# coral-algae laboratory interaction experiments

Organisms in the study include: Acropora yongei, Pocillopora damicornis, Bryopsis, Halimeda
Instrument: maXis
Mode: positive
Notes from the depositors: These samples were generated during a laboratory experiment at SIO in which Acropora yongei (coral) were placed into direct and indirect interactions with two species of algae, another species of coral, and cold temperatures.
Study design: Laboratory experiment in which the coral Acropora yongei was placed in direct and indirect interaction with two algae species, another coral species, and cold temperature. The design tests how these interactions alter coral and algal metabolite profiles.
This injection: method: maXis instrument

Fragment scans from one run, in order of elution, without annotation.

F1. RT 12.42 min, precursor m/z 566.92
158.96(34) 226.95(100)
227.96(11) 268.30(7)
282.32(7) 283.32(7)
510.56(8) 511.59(5)
520.58(11) 566.62(6)

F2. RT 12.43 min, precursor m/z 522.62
129.99(13) 159.96(11)
226.95(14) 254.30(12)
268.31(15) 295.14(11)
385.21(13) 480.81(11)
520.58(100) 522.60(73)

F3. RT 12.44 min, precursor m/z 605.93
129.99(45) 132.98(32)
158.97(70) 221.99(28)
226.95(100) 265.97(58)
284.30(32) 434.48(33)
576.37(28) 603.44(39)

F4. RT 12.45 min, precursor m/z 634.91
54.33(5) 97.45(5)
119.30(5) 158.96(21)
200.97(5) 226.95(100)
227.96(12) 362.92(16)
434.87(5) 620.72(5)

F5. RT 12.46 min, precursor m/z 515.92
107.97(72) 118.13(100)
174.94(87) 226.95(82)
242.01(82) 243.93(80)
255.13(85) 349.19(80)
362.94(82) 449.23(77)

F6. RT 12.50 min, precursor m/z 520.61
111.12(16) 154.86(16)
158.97(16) 226.56(16)
226.94(18) 226.96(20)
230.92(16) 249.15(19)
254.30(19) 520.58(100)

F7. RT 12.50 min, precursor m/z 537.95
107.98(68) 129.99(88)
158.97(51) 197.99(51)
226.95(100) 265.97(62)
277.18(61) 304.95(58)
395.35(73) 505.34(60)

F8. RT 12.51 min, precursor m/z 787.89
122.10(61) 158.96(60)
226.95(100) 385.01(38)
470.87(34) 534.87(36)
540.78(51) 546.36(34)
566.36(36) 657.78(36)

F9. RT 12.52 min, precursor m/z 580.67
183.07(17) 226.95(37)
254.28(80) 255.28(26)
268.30(19) 282.32(100)
283.32(34) 448.86(18)
492.55(41) 580.65(41)

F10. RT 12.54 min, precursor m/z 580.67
158.97(21) 226.95(34)
254.29(75) 255.29(20)
282.32(100) 283.32(43)
296.34(24) 311.36(22)
492.55(58) 493.55(33)

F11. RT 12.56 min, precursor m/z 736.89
226.95(100) 242.94(39)
323.30(34) 363.94(34)
381.33(35) 401.94(48)
469.98(35) 668.89(40)
685.31(38) 733.65(42)

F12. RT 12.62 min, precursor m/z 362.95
70.12(19) 76.14(19)
90.98(18) 92.06(18)
123.08(24) 158.97(100)
159.97(19) 179.10(18)
239.83(18) 361.24(18)

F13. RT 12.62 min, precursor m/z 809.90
97.34(28) 129.98(30)
226.96(100) 265.97(71)
285.13(26) 406.95(26)
430.93(29) 470.97(26)
713.88(27) 809.71(32)

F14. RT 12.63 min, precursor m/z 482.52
84.91(71) 199.20(80)
213.02(77) 250.04(74)
281.28(80) 286.30(72)
446.83(100) 450.47(74)
451.45(80) 480.54(89)

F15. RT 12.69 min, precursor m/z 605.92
129.99(32) 218.92(28)
226.95(100) 265.97(59)
284.29(47) 323.04(26)
466.89(28) 505.29(29)
566.53(28) 603.33(26)

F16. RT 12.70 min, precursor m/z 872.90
226.95(100) 362.94(45)
430.91(59) 558.85(48)
605.90(72) 736.87(53)
741.87(51) 772.24(66)
870.76(82) 871.02(46)

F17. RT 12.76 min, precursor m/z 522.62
203.98(13) 243.25(11)
270.32(11) 378.23(12)
385.23(13) 453.26(10)
456.33(12) 520.59(41)
520.81(11) 522.59(100)

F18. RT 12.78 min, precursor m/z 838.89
61.61(11) 158.96(24)
226.95(61) 244.17(13)
362.93(64) 430.91(100)
431.90(16) 498.90(26)
566.87(17) 637.79(12)

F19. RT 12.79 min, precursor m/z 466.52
129.99(16) 158.98(9)
162.94(9) 172.12(8)
226.95(14) 265.96(12)
272.29(9) 379.17(9)
464.30(8) 466.50(100)

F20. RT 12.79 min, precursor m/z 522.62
109.13(12) 114.10(13)
158.99(13) 242.29(14)
322.87(14) 431.26(14)
488.33(19) 519.58(16)
520.58(30) 522.60(100)

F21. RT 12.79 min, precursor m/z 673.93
158.97(92) 170.77(37)
200.96(43) 216.94(39)
226.96(100) 226.98(37)
230.92(40) 265.96(93)
509.58(37) 537.43(38)

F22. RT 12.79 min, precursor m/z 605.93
111.49(33) 120.99(35)
129.98(34) 135.00(33)
220.52(33) 226.96(88)
265.96(100) 284.30(53)
457.30(37) 576.59(35)

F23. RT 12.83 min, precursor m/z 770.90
108.09(8) 158.96(9)
193.05(8) 226.95(100)
227.96(11) 294.94(31)
362.92(38) 376.27(9)
430.91(32) 498.88(8)

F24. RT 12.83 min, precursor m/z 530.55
135.00(33) 140.15(28)
158.96(39) 226.95(100)
321.24(23) 329.25(28)
375.35(29) 420.31(24)
421.20(23) 530.60(28)

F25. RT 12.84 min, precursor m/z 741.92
83.47(44) 226.95(100)
265.96(90) 294.94(36)
333.93(34) 362.93(53)
401.94(59) 464.31(40)
572.54(39) 603.88(39)

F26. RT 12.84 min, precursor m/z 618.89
130.09(38) 221.14(42)
226.95(100) 265.96(53)
434.89(40) 482.48(37)
484.90(42) 485.42(37)
494.86(42) 618.52(43)

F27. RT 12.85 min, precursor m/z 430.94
87.88(12) 90.97(10)
90.99(13) 158.97(100)
159.97(19) 181.64(12)
226.96(54) 300.90(11)
345.17(11) 364.30(10)

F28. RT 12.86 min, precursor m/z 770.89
108.36(6) 158.96(8)
226.95(100) 294.94(13)
362.93(42) 363.93(12)
430.91(41) 432.92(6)
508.56(9) 702.92(6)

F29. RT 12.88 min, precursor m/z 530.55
46.03(35) 88.04(41)
158.97(100) 226.95(84)
270.02(34) 472.34(49)
482.36(34) 528.46(37)
530.42(39) 530.53(86)

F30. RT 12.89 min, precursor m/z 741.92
111.12(25) 158.97(24)
167.60(25) 189.06(23)
226.95(100) 240.93(24)
267.97(22) 294.94(24)
401.94(31) 466.86(22)

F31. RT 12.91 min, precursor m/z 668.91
112.41(34) 144.23(35)
226.96(93) 333.94(39)
362.93(100) 430.90(72)
469.91(39) 629.09(37)
665.48(37) 666.38(39)

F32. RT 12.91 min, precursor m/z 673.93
53.11(20) 79.86(22)
158.96(28) 226.95(100)
265.97(48) 362.92(19)
366.89(20) 401.94(27)
434.90(29) 445.36(19)

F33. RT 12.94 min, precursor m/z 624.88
129.99(94) 158.97(55)
216.92(63) 217.93(48)
226.96(100) 230.95(94)
264.04(61) 317.93(51)
461.41(51) 493.28(53)

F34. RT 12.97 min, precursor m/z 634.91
80.53(4) 122.10(4)
141.48(4) 158.97(22)
226.95(100) 228.96(5)
294.94(7) 362.93(12)
388.84(4) 430.91(4)

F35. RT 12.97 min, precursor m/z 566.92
158.96(41) 226.95(100)
227.96(6) 228.96(9)
240.27(7) 268.31(5)
282.32(6) 510.56(12)
511.55(6) 530.56(6)

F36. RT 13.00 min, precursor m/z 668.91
122.10(54) 226.95(100)
277.15(63) 293.25(49)
362.92(47) 367.25(47)
430.91(52) 431.91(51)
465.23(54) 668.54(72)

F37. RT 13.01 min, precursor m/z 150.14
119.08(26) 120.08(38)
121.09(36) 122.08(22)
133.09(22) 134.09(100)
135.10(45) 136.10(28)
148.09(31) 150.15(32)

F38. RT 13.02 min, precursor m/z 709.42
158.96(54) 200.11(32)
226.95(91) 268.07(31)
324.86(34) 369.88(38)
551.30(32) 663.42(39)
709.36(100) 709.39(87)

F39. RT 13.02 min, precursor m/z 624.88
100.65(36) 122.10(35)
155.96(32) 158.96(48)
216.92(35) 226.95(100)
265.96(64) 282.95(33)
284.90(30) 312.31(30)

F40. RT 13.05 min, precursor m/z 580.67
174.94(20) 182.75(20)
226.95(36) 243.94(25)
254.28(100) 282.31(94)
283.32(32) 314.87(17)
493.57(20) 580.63(33)

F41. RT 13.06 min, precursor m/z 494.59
46.43(10) 90.98(10)
158.96(18) 226.95(23)
230.93(11) 243.98(13)
282.33(11) 289.07(13)
348.85(11) 494.57(100)

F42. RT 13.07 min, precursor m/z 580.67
198.22(30) 242.93(71)
243.94(30) 254.28(47)
255.29(33) 268.30(41)
282.31(100) 492.54(61)
511.56(31) 580.64(55)

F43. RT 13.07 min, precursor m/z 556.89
158.96(83) 216.92(76)
226.95(100) 259.11(35)
277.98(27) 308.91(46)
331.90(26) 342.19(30)
554.88(24) 555.35(28)

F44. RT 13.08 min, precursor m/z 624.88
89.18(22) 122.10(30)
158.96(23) 216.93(46)
218.92(30) 226.95(100)
265.96(31) 298.92(22)
330.89(21) 353.05(28)

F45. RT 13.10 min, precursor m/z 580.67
164.94(40) 226.95(74)
228.29(35) 242.98(33)
254.28(83) 282.32(100)
492.54(63) 578.38(38)
578.61(48) 580.64(46)

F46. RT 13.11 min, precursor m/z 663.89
150.94(31) 197.99(25)
226.95(100) 227.95(30)
256.01(23) 271.98(25)
458.85(25) 576.34(25)
624.86(26) 661.55(24)

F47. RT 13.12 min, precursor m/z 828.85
158.97(73) 216.92(52)
218.92(53) 226.95(100)
243.99(31) 352.90(50)
362.93(43) 420.90(54)
430.91(82) 537.04(34)

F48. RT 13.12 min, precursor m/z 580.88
158.97(42) 202.64(42)
242.93(52) 254.29(56)
294.94(41) 308.91(72)
398.88(47) 577.88(44)
580.64(64) 580.65(100)

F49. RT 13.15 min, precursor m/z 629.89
148.44(23) 158.97(15)
226.95(100) 269.08(12)
294.94(25) 362.93(53)
420.87(15) 430.92(43)
434.87(12) 598.90(13)

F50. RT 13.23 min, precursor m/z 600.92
158.97(56) 177.11(24)
205.44(28) 226.95(100)
227.95(29) 336.17(24)
362.92(67) 430.91(32)
532.38(25) 599.37(30)

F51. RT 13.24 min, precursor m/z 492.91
65.45(13) 86.31(12)
98.60(12) 146.98(12)
158.96(22) 211.68(11)
220.94(100) 226.95(21)
288.92(39) 289.93(11)

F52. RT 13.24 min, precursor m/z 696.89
61.79(25) 158.96(50)
158.97(25) 226.96(100)
288.93(86) 356.90(60)
492.80(25) 530.84(29)
558.75(29) 588.75(30)

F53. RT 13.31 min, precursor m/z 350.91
82.40(60) 214.92(70)
218.90(63) 235.87(48)
236.91(100) 239.87(83)
246.88(87) 253.90(49)
261.56(48) 300.89(56)

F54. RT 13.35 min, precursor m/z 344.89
140.94(60) 158.93(78)
226.56(62) 228.53(68)
232.87(100) 242.87(62)
282.91(63) 288.85(65)
294.83(63) 309.92(64)

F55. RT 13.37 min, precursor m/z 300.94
134.94(49) 158.93(60)
194.91(100) 214.91(53)
218.89(61) 218.92(49)
223.91(47) 246.89(54)
278.25(52) 282.86(68)

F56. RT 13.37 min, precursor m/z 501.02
143.44(48) 397.81(100)
397.85(59) 405.82(50)
411.83(50) 418.81(72)
433.18(50) 433.83(50)
450.25(50) 458.51(53)

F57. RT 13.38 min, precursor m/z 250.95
120.94(60) 140.92(60)
173.94(71) 175.88(46)
176.92(49) 194.92(57)
198.94(100) 200.94(67)
216.94(53) 232.86(64)

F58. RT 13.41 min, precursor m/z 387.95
282.89(81) 284.86(47)
293.17(65) 300.89(99)
310.88(71) 318.90(56)
318.91(49) 328.89(56)
346.90(100) 351.86(59)

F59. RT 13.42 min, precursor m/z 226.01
73.74(19) 116.94(18)
120.95(36) 138.97(38)
144.00(28) 155.92(20)
166.96(100) 174.91(24)
182.95(22) 184.97(45)

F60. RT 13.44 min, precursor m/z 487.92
314.85(42) 332.87(34)
369.04(38) 374.81(52)
392.84(100) 393.84(64)
394.84(40) 410.84(95)
428.85(52) 446.85(49)

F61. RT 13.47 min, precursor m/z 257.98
140.92(23) 158.93(17)
194.91(20) 198.93(100)
200.92(19) 212.92(14)
216.94(15) 217.93(15)
218.94(23) 234.95(30)

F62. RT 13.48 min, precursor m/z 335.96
65.70(25) 253.89(28)
258.90(88) 261.89(32)
276.91(100) 286.90(39)
294.92(65) 295.93(33)
301.40(25) 312.93(35)

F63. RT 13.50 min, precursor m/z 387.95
264.88(49) 282.88(100)
284.88(30) 300.90(50)
302.87(40) 310.89(65)
311.88(32) 318.91(46)
328.89(47) 346.90(43)

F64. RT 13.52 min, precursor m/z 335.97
234.92(30) 240.92(43)
252.87(26) 258.90(100)
271.56(24) 276.91(67)
277.91(39) 278.91(28)
286.90(27) 294.92(33)

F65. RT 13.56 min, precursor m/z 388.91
260.92(33) 282.88(67)
283.89(31) 289.90(41)
310.88(100) 316.89(37)
328.88(58) 346.90(54)
350.87(41) 381.80(31)

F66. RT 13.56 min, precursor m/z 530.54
292.48(60) 328.40(64)
416.32(57) 420.81(62)
456.84(75) 475.82(68)
476.44(61) 492.84(61)
493.85(100) 501.99(61)

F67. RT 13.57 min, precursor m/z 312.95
194.92(34) 212.92(27)
252.92(36) 258.90(100)
276.91(64) 277.91(59)
287.90(35) 290.89(36)
294.92(40) 296.92(29)

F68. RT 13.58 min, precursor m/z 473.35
186.07(20) 200.06(23)
202.06(30) 254.41(20)
350.29(20) 419.86(19)
430.85(21) 435.48(22)
436.78(18) 473.31(100)

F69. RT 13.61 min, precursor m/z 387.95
214.92(48) 259.86(36)
282.42(39) 282.89(79)
285.86(37) 300.90(51)
310.88(100) 318.91(60)
328.89(61) 346.89(39)

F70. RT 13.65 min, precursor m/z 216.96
140.92(47) 155.92(72)
158.92(68) 164.92(65)
173.94(61) 175.95(69)
193.95(61) 197.99(57)
198.93(100) 216.94(57)

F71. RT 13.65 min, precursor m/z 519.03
368.96(44) 395.48(68)
424.51(43) 427.67(49)
429.13(51) 442.98(62)
451.49(50) 458.52(46)
475.86(45) 498.50(100)

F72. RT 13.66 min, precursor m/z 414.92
251.91(54) 278.90(54)
332.86(78) 334.89(100)
339.42(57) 350.87(63)
358.38(57) 369.84(76)
372.89(82) 388.91(70)

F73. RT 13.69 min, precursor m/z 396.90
254.88(76) 282.87(54)
313.42(52) 332.86(73)
336.88(55) 346.87(100)
354.89(88) 358.90(52)
377.90(62) 379.90(76)

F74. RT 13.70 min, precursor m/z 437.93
296.33(38) 300.87(42)
332.88(70) 333.89(46)
342.86(58) 358.18(41)
360.86(100) 361.86(57)
379.87(42) 422.74(40)

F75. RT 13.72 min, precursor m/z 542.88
321.47(33) 330.47(39)
339.48(77) 368.47(51)
377.48(45) 386.47(100)
392.83(36) 424.47(34)
442.48(46) 480.50(41)

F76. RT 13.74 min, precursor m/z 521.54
387.49(35) 424.47(33)
438.82(36) 442.49(76)
451.50(52) 480.48(88)
489.47(45) 498.49(100)
498.99(60) 507.49(35)

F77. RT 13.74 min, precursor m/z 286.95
59.80(26) 198.93(100)
207.87(26) 222.88(27)
226.93(41) 234.95(31)
237.89(54) 243.41(25)
245.89(62) 263.90(46)

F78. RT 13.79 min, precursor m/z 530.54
339.48(52) 403.79(50)
410.92(57) 421.34(52)
444.19(69) 456.82(78)
458.83(71) 474.82(100)
492.84(86) 510.80(51)

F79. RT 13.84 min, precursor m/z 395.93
315.88(78) 322.21(63)
322.86(81) 331.35(67)
346.88(94) 348.22(76)
351.87(64) 354.89(96)
377.91(100) 395.90(66)

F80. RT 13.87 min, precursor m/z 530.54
358.87(42) 431.51(41)
434.56(38) 446.15(42)
454.44(40) 455.43(40)
473.46(48) 474.83(100)
481.81(46) 498.48(42)

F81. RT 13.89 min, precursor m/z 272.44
192.85(31) 194.91(48)
198.93(100) 202.92(51)
214.88(36) 216.94(67)
232.94(31) 234.95(87)
235.46(31) 243.40(33)

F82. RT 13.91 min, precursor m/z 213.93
106.96(54) 133.99(40)
150.96(34) 155.92(100)
179.99(51) 182.94(48)
184.94(44) 194.92(36)
198.93(38) 200.95(73)

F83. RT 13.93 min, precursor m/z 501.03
57.22(65) 312.45(64)
373.86(59) 390.83(57)
398.85(80) 414.30(64)
425.82(75) 426.82(77)
431.81(100) 441.35(56)

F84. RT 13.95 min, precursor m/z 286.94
125.95(34) 177.40(36)
215.90(36) 227.88(37)
234.95(46) 237.88(100)
239.95(38) 244.93(55)
251.93(54) 252.93(35)

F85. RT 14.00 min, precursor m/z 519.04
369.15(43) 424.49(42)
429.81(39) 433.47(60)
434.36(40) 442.48(78)
451.48(63) 457.79(44)
498.49(100) 498.99(64)

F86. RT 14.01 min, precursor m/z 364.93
185.90(45) 233.93(42)
234.85(45) 236.87(45)
293.88(42) 305.88(100)
315.86(59) 316.89(44)
321.90(45) 324.20(42)
